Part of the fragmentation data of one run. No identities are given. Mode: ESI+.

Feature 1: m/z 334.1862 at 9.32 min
99.087 [18]
101.129 [34]
109.118 [14]
111.094 [13]
113.081 [22]
115.089 [23]
123.088 [15]
127.046 [5]
137.123 [5]
141.065 [5]
149.097 [10]
154.164 [5]
155.188 [7]
157.056 [21]
163.189 [6]
167.183 [11]
169.044 [20]
171.195 [30]
187.103 [10]
203.144 [7]
215.138 [15]
243.109 [5]
256.092 [6]
257.118 [5]
259.063 [6]
271.244 [12]
273.082 [5]
274.225 [13]
287.157 [6]
288.342 [5]
289.327 [5]
290.230 [5]
292.225 [7]
299.208 [18]
316.246 [62]
317.197 [100]

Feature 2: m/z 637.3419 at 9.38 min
165.031 [14]
241.063 [8]
297.126 [11]
353.188 [100]
393.086 [3]
525.152 [3]
525.222 [23]
581.202 [6]
581.284 [90]
637.343 [93]

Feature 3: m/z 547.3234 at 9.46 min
123.070 [5]
285.198 [3]
301.239 [4]
335.299 [4]
341.131 [6]
357.209 [5]
361.319 [4]
374.175 [4]
375.278 [4]
387.076 [5]
389.326 [4]
403.284 [5]
405.222 [7]
415.165 [4]
417.269 [22]
431.379 [4]
433.370 [7]
443.394 [4]
447.380 [5]
459.431 [14]
470.296 [5]
471.310 [6]
473.277 [6]
485.432 [5]
487.275 [54]
488.350 [22]
489.289 [19]
501.412 [4]
502.599 [5]
503.445 [10]
511.339 [13]
512.409 [12]
528.652 [18]
529.435 [100]
530.446 [47]
538.825 [4]

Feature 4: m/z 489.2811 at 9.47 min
123.151 [4]
213.120 [4]
267.143 [5]
269.222 [5]
271.180 [6]
299.083 [5]
303.102 [4]
327.330 [5]
341.249 [4]
345.293 [4]
357.159 [7]
359.311 [15]
375.429 [4]
377.294 [6]
389.310 [6]
391.370 [5]
395.361 [5]
401.220 [22]
412.259 [7]
413.302 [6]
415.413 [6]
425.361 [4]
426.376 [5]
427.288 [5]
429.236 [15]
431.339 [13]
433.176 [5]
443.376 [14]
445.434 [11]
453.465 [9]
454.287 [10]
470.357 [11]
471.421 [100]
472.273 [44]
480.723 [49]
481.375 [6]

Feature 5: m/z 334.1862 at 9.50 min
97.132 [29]
99.065 [24]
101.089 [41]
109.113 [21]
111.116 [9]
113.113 [23]
115.088 [34]
123.164 [11]
125.169 [14]
127.125 [10]
131.112 [9]
139.076 [8]
141.083 [10]
149.079 [13]
155.191 [14]
157.091 [18]
165.134 [6]
167.144 [22]
169.048 [17]
171.166 [38]
187.188 [10]
204.099 [6]
215.202 [18]
227.168 [6]
246.233 [11]
257.169 [11]
267.179 [7]
274.338 [6]
277.038 [7]
288.228 [7]
290.166 [10]
292.189 [9]
298.248 [9]
299.210 [24]
316.307 [60]
317.184 [100]

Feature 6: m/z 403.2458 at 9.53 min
283.263 [100]
284.267 [25]
347.143 [4]

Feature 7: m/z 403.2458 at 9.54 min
123.091 [4]
197.028 [5]
255.203 [6]
269.195 [3]
271.189 [6]
283.229 [100]
284.204 [38]
291.303 [3]
329.160 [42]
343.182 [9]
345.279 [5]
357.082 [6]
359.192 [3]
361.266 [7]
366.652 [4]
367.313 [4]
368.081 [4]
384.368 [5]
385.257 [46]
386.177 [24]

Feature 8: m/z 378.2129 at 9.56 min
85.101 [7]
97.070 [40]
111.124 [21]
113.050 [29]
114.112 [7]
123.079 [28]
131.141 [13]
139.021 [7]
142.150 [6]
153.150 [7]
155.176 [12]
157.156 [40]
171.162 [9]
179.183 [6]
191.083 [7]
195.177 [14]
221.153 [7]
231.172 [9]
248.205 [32]
262.295 [5]
265.175 [8]
275.325 [6]
277.167 [5]
280.130 [6]
302.205 [5]
303.322 [6]
318.178 [9]
320.325 [10]
327.294 [6]
332.294 [9]
334.401 [6]
341.359 [7]
342.207 [8]
343.305 [11]
360.253 [100]
361.178 [62]

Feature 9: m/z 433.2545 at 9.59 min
123.070 [6]
165.119 [4]
167.196 [5]
191.152 [4]
275.241 [5]
289.196 [5]
303.268 [3]
319.168 [5]
320.994 [8]
322.950 [4]
333.291 [6]
345.327 [10]
356.301 [3]
359.259 [4]
361.250 [4]
369.414 [3]
371.248 [4]
373.282 [10]
375.388 [8]
387.345 [11]
389.363 [5]
397.338 [16]
398.320 [6]
405.433 [7]
414.344 [8]
415.361 [100]
416.266 [59]

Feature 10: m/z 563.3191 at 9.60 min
319.159 [10]
321.314 [7]
335.259 [9]
349.264 [9]
363.244 [8]
375.174 [7]
377.255 [11]
390.251 [7]
391.327 [8]
393.133 [8]
405.319 [9]
419.358 [10]
431.309 [7]
432.441 [9]
433.334 [19]
435.303 [7]
449.264 [11]
459.313 [9]
461.373 [7]
463.402 [13]
475.397 [22]
489.370 [9]
499.502 [7]
501.389 [14]
503.358 [36]
505.277 [19]
517.504 [14]
519.390 [9]
526.537 [15]
527.545 [18]
528.382 [15]
544.538 [45]
545.414 [100]
546.326 [31]
557.408 [13]
558.038 [11]

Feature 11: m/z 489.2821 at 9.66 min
181.126 [3]
235.270 [3]
255.203 [4]
269.168 [6]
283.206 [6]
299.160 [4]
305.295 [4]
315.202 [3]
321.250 [5]
327.340 [4]
329.290 [3]
341.306 [3]
357.219 [4]
359.199 [16]
361.315 [9]
369.368 [4]
371.109 [4]
373.251 [4]
375.363 [3]
387.367 [5]
389.378 [4]
401.293 [15]
412.346 [3]
415.323 [10]
417.439 [3]
427.439 [4]
429.310 [20]
431.234 [19]
435.503 [5]
443.415 [8]
445.388 [9]
453.470 [10]
454.365 [12]
471.302 [100]
472.332 [42]
480.919 [38]

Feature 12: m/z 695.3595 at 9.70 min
237.130 [13]
321.298 [12]
335.240 [12]
351.062 [16]
365.241 [20]
379.299 [14]
391.261 [17]
393.228 [14]
409.193 [16]
413.224 [21]
423.228 [12]
434.960 [19]
437.247 [13]
449.097 [18]
457.248 [13]
463.227 [12]
465.212 [15]
479.379 [14]
493.268 [15]
507.348 [16]
509.295 [20]
519.364 [12]
521.034 [18]
523.164 [14]
563.406 [19]
565.365 [76]
591.277 [14]
607.183 [17]
619.440 [21]
634.612 [15]
635.385 [59]
637.321 [24]
651.405 [15]
659.274 [56]
677.214 [100]
678.256 [21]

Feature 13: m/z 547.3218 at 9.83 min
169.166 [4]
265.059 [4]
269.153 [5]
289.353 [4]
309.322 [4]
341.324 [4]
357.250 [5]
361.268 [6]
375.391 [6]
377.279 [4]
389.310 [4]
405.366 [4]
415.264 [5]
417.274 [29]
427.179 [5]
431.478 [4]
433.368 [6]
445.421 [4]
447.410 [8]
459.386 [11]
461.238 [4]
469.652 [4]
470.485 [5]
471.426 [5]
473.252 [9]
487.421 [22]
489.459 [15]
501.459 [7]
503.337 [11]
505.380 [4]
511.326 [17]
512.331 [12]
528.607 [23]
529.521 [100]
530.384 [52]
538.659 [18]

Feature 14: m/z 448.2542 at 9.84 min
97.123 [10]
99.090 [14]
101.116 [8]
109.085 [10]
111.141 [6]
113.033 [11]
115.034 [17]
123.072 [9]
127.056 [5]
141.129 [20]
155.192 [5]
157.069 [10]
169.083 [23]
187.179 [8]
204.100 [11]
229.144 [5]
289.294 [10]
290.160 [17]
301.218 [8]
308.281 [4]
318.195 [28]
327.267 [4]
343.391 [4]
361.218 [4]
371.199 [10]
373.289 [4]
381.289 [6]
388.334 [9]
390.331 [5]
397.189 [4]
402.673 [6]
403.346 [13]
413.055 [37]
429.516 [11]
430.360 [38]
431.211 [100]

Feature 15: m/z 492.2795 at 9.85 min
113.100 [11]
123.108 [12]
125.154 [7]
127.083 [5]
131.092 [8]
137.178 [6]
139.060 [11]
141.127 [7]
153.100 [6]
157.088 [18]
179.076 [8]
181.223 [5]
231.213 [5]
232.064 [5]
248.099 [12]
287.295 [5]
301.178 [5]
325.370 [5]
362.215 [40]
392.350 [5]
404.306 [10]
415.197 [9]
418.425 [5]
427.356 [6]
432.429 [28]
433.468 [6]
434.340 [8]
439.191 [7]
441.344 [8]
447.310 [10]
448.514 [6]
456.151 [13]
457.184 [27]
474.425 [100]
475.276 [76]
483.838 [17]

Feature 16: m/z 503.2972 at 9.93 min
123.101 [4]
132.948 [4]
195.165 [6]
297.238 [3]
299.195 [3]
309.248 [6]
311.331 [4]
313.148 [4]
327.244 [10]
329.336 [5]
371.197 [7]
373.223 [9]
375.253 [4]
387.251 [5]
389.226 [3]
391.359 [3]
397.296 [4]
403.278 [5]
405.172 [4]
415.324 [14]
429.376 [4]
431.048 [3]
441.349 [4]
443.330 [18]
445.259 [14]
449.371 [7]
457.424 [9]
458.804 [5]
459.445 [4]
461.539 [3]
467.418 [28]
468.316 [6]
484.451 [9]
485.401 [100]
486.305 [35]
494.847 [5]

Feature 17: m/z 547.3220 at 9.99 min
267.206 [4]
293.085 [4]
300.228 [4]
301.135 [4]
309.243 [5]
319.374 [4]
321.324 [4]
327.242 [5]
341.363 [3]
357.251 [5]
361.211 [4]
374.342 [3]
405.142 [4]
415.401 [5]
417.243 [25]
419.405 [4]
433.416 [5]
447.412 [4]
459.392 [12]
470.411 [5]
471.294 [8]
473.376 [6]
485.420 [7]
487.427 [26]
488.384 [7]
489.306 [14]
501.341 [9]
502.654 [4]
503.446 [7]
511.526 [12]
512.301 [12]
528.680 [25]
529.467 [100]
530.312 [44]
536.325 [4]
538.475 [8]

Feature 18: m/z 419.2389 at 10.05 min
97.065 [3]
109.101 [4]
123.081 [4]
123.117 [4]
360.840 [100]
401.311 [4]
419.241 [25]

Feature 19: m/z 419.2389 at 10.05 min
113.147 [5]
123.073 [5]
127.126 [5]
179.168 [3]
191.060 [5]
193.151 [5]
195.220 [3]
211.150 [4]
221.111 [3]
251.200 [5]
254.932 [4]
275.055 [8]
279.210 [4]
289.134 [3]
292.995 [6]
305.225 [5]
307.236 [4]
319.167 [5]
331.213 [8]
337.224 [4]
342.147 [4]
345.186 [9]
347.251 [3]
357.267 [4]
359.164 [17]
361.189 [11]
363.187 [22]
373.309 [7]
375.309 [5]
377.262 [5]
383.219 [9]
384.213 [12]
391.271 [5]
401.199 [100]
402.044 [28]

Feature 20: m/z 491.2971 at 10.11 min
111.120 [8]
113.031 [10]
115.083 [7]
123.151 [19]
125.018 [11]
131.097 [8]
141.118 [8]
153.121 [9]
155.091 [8]
157.134 [11]
179.039 [7]
183.230 [6]
215.132 [6]
231.148 [7]
269.225 [7]
287.153 [8]
289.156 [7]
317.246 [6]
319.259 [7]
362.208 [48]
404.359 [8]
415.310 [19]
418.308 [8]
430.428 [6]
432.375 [22]
433.522 [8]
434.287 [17]
439.291 [7]
446.392 [8]
447.528 [12]
449.259 [7]
456.416 [13]
457.278 [37]
473.652 [45]
474.449 [100]
475.252 [85]

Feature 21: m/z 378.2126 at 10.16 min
95.132 [27]
97.124 [77]
99.103 [97]
101.131 [20]
107.101 [8]
111.107 [19]
113.080 [62]
115.136 [66]
125.034 [12]
127.056 [9]
131.113 [9]
137.174 [23]
139.058 [10]
141.162 [34]
155.133 [11]
157.171 [61]
171.134 [10]
177.173 [9]
189.113 [10]
231.208 [12]
243.215 [7]
248.182 [59]
249.263 [9]
301.160 [12]
305.853 [7]
311.320 [13]
318.246 [25]
320.222 [9]
321.280 [9]
333.333 [8]
334.316 [9]
342.211 [11]
343.360 [21]
359.650 [12]
360.281 [100]
361.244 [92]

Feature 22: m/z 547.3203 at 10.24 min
123.141 [9]
211.068 [5]
261.157 [5]
289.241 [6]
301.169 [5]
331.247 [4]
361.305 [7]
389.194 [7]
399.290 [5]
403.276 [5]
405.154 [5]
415.129 [4]
417.279 [26]
427.284 [4]
431.404 [6]
433.336 [4]
443.323 [6]
447.418 [5]
449.088 [8]
459.448 [19]
471.290 [7]
473.328 [10]
483.489 [4]
485.452 [7]
487.312 [27]
488.343 [6]
489.368 [19]
501.431 [7]
503.310 [13]
511.197 [16]
512.230 [11]
515.398 [9]
528.642 [29]
529.465 [100]
530.389 [59]
538.893 [7]

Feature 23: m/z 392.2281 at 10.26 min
95.062 [8]
97.086 [17]
99.019 [20]
101.120 [8]
109.075 [9]
113.084 [23]
115.104 [13]
123.127 [11]
127.127 [7]
139.063 [6]
143.088 [5]
149.005 [21]
150.057 [11]
157.160 [20]
167.146 [6]
169.145 [6]
171.169 [12]
214.938 [6]
237.241 [6]
262.161 [13]
279.219 [16]
280.276 [19]
293.274 [6]
304.330 [6]
315.259 [5]
329.160 [12]
331.199 [6]
332.187 [12]
333.395 [15]
334.253 [8]
341.295 [9]
346.384 [9]
347.389 [9]
357.202 [22]
374.453 [100]
375.230 [89]

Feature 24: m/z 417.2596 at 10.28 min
99.117 [11]
109.139 [4]
111.090 [4]
123.116 [9]
137.110 [3]
141.115 [5]
153.188 [4]
157.135 [6]
169.142 [4]
171.078 [5]
175.220 [3]
179.100 [3]
195.166 [3]
213.113 [4]
255.168 [4]
267.274 [3]
271.228 [4]
288.239 [5]
330.263 [5]
341.190 [12]
355.267 [7]
358.251 [12]
362.301 [4]
373.249 [7]
374.343 [3]
383.162 [25]
390.278 [3]
399.464 [5]
400.340 [31]
401.218 [100]

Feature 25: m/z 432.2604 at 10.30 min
123.068 [7]
127.117 [4]
141.123 [3]
303.224 [3]
311.315 [9]
312.309 [7]
313.373 [9]
314.378 [4]
319.211 [5]
320.990 [9]
323.065 [5]
335.282 [4]
341.368 [3]
345.221 [9]
371.315 [3]
373.275 [12]
375.261 [11]
377.170 [3]
387.287 [8]
389.195 [7]
397.265 [8]
398.280 [5]
405.428 [6]
415.293 [100]
416.247 [62]
424.915 [6]

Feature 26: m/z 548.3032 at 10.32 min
169.159 [5]
195.074 [4]
277.097 [4]
279.109 [5]
305.169 [5]
331.222 [4]
349.135 [9]
361.311 [9]
363.183 [7]
365.306 [5]
375.030 [6]
377.387 [6]
407.281 [5]
417.323 [6]
419.276 [17]
433.363 [8]
435.265 [7]
445.327 [6]
447.183 [6]
449.307 [8]
461.364 [23]
473.437 [5]
475.277 [5]
486.394 [5]
487.352 [12]
489.394 [30]
490.324 [5]
491.371 [17]
503.329 [10]
505.214 [7]
513.478 [13]
514.386 [14]
530.684 [15]
531.464 [100]
532.364 [20]
540.695 [32]

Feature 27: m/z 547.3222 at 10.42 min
195.181 [4]
245.188 [4]
263.270 [4]
265.158 [4]
285.149 [5]
302.201 [4]
311.244 [3]
315.217 [5]
321.291 [4]
337.131 [4]
357.119 [4]
359.193 [4]
401.226 [4]
403.311 [5]
415.365 [4]
417.369 [21]
431.422 [4]
435.377 [4]
443.341 [4]
447.320 [7]
459.199 [13]
471.343 [7]
473.208 [6]
475.285 [4]
485.361 [7]
487.270 [23]
488.408 [5]
489.382 [12]
501.461 [8]
503.442 [7]
511.535 [13]
512.420 [7]
528.587 [19]
529.512 [100]
530.413 [47]
539.050 [6]

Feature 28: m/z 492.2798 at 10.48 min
99.126 [4]
111.089 [8]
113.090 [8]
115.124 [6]
123.057 [11]
125.148 [5]
141.132 [3]
157.022 [11]
164.871 [4]
169.089 [3]
171.133 [5]
183.155 [4]
245.228 [3]
248.259 [5]
273.189 [5]
285.160 [4]
304.158 [4]
319.164 [4]
338.383 [17]
345.197 [4]
362.234 [18]
363.406 [4]
388.360 [3]
414.812 [4]
425.343 [4]
430.450 [5]
431.497 [4]
432.384 [20]
441.418 [4]
447.333 [7]
449.344 [4]
456.421 [9]
457.295 [20]
474.392 [100]
475.254 [50]
483.944 [3]

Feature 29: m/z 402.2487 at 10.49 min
123.151 [9]
151.113 [5]
174.144 [13]
191.237 [4]
210.940 [5]
255.101 [8]
269.208 [13]
270.269 [5]
271.138 [11]
273.052 [7]
275.011 [5]
279.219 [5]
283.237 [100]
284.212 [36]
286.243 [5]
287.143 [4]
291.222 [4]
303.237 [4]
311.254 [8]
312.332 [10]
313.326 [4]
315.117 [5]
326.280 [4]
329.064 [95]
343.168 [17]
345.189 [11]
347.173 [8]
357.153 [12]
358.246 [5]
359.236 [5]
361.204 [17]
367.314 [10]
384.366 [10]
385.275 [73]
386.233 [34]
394.483 [4]

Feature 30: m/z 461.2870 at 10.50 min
137.131 [4]
141.172 [9]
195.144 [3]
255.128 [13]
289.236 [8]
291.209 [4]
303.188 [12]
307.110 [5]
311.367 [4]
313.075 [4]
321.254 [3]
329.299 [8]
331.219 [5]
333.326 [6]
343.401 [3]
345.235 [4]
347.244 [7]
363.338 [3]
373.231 [11]
385.305 [6]
387.293 [5]
399.356 [3]
401.342 [12]
403.076 [15]
404.814 [3]
415.347 [10]
417.328 [8]
419.466 [3]
425.338 [11]
426.356 [10]
429.385 [3]
433.371 [5]
442.400 [11]
443.461 [100]
444.372 [40]
452.727 [3]

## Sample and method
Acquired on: LTQ Velos ETD
Run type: pooled QC
Method: LC-MS/MS lipidomics positive mode
Study: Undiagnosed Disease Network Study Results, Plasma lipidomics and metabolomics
